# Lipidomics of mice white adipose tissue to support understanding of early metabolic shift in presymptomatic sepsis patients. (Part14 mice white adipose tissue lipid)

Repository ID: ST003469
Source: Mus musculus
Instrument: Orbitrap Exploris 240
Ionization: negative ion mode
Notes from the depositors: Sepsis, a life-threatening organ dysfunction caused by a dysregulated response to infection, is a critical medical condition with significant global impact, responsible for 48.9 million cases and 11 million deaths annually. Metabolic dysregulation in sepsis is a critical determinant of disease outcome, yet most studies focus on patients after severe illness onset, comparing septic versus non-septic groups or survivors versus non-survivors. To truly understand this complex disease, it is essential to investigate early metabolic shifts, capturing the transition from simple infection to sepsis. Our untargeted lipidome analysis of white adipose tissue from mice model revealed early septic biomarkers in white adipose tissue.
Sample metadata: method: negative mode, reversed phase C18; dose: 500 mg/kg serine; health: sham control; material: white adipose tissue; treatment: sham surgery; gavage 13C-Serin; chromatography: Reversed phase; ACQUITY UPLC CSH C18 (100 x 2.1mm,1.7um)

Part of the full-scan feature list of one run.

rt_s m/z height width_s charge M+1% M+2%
81 656.250 6.1e5 3 1 53 -
81 298.047 6.0e5 5 - - -
81 742.181 4.5e5 3 1 50 33
81 299.044 4.2e5 6 1 12 -
81 463.095 4.2e5 3 1 39 -
81 608.317 3.8e5 5 1 53 -
81 670.288 3.5e5 4 1 40 -
81 499.072 3.3e5 4 1 52 46
81 480.309 2.7e5 4 - - -
81 582.000 2.6e5 5 1 55 44
81 563.069 2.4e5 4 1 40 28
81 818.180 2.4e5 3 1 64 46
81 427.152 2.3e5 3 - - -
81 445.213 2.1e5 3 - - -
81 347.171 1.9e5 3 - - -
81 346.018 1.8e5 14 - - -
81 592.022 1.8e5 4 1 39 -
81 685.253 1.8e5 3 - - -
81 579.062 1.7e5 4 - - -
81 509.100 1.7e5 3 - - -
81 434.064 1.5e5 4 - - -
81 435.184 1.5e5 3 - - -
81 692.227 1.4e5 3 - - -
81 592.292 1.3e5 3 - - -
82 425.155 3.0e5 3 - - -
82 422.267 1.6e5 5 - - -
82 738.276 1.5e5 5 - - -
82 528.309 7.6e5 4 1 39 14
82 221.025 4.7e5 29 - - -
82 207.976 2.2e5 51 - - -
82 724.207 1.3e5 3 - - -
83 493.133 7.3e5 3 1 30 12
83 591.986 5.6e5 3 1 48 32
83 522.086 3.7e5 3 1 36 -
83 504.028 2.4e5 3 - - -
83 359.153 1.3e5 4 - - -
84 581.958 8.1e5 3 1 42 54
84 563.033 8.0e5 4 1 41 33
84 512.058 6.5e5 3 1 35 43
84 225.008 3.1e5 5 - - -
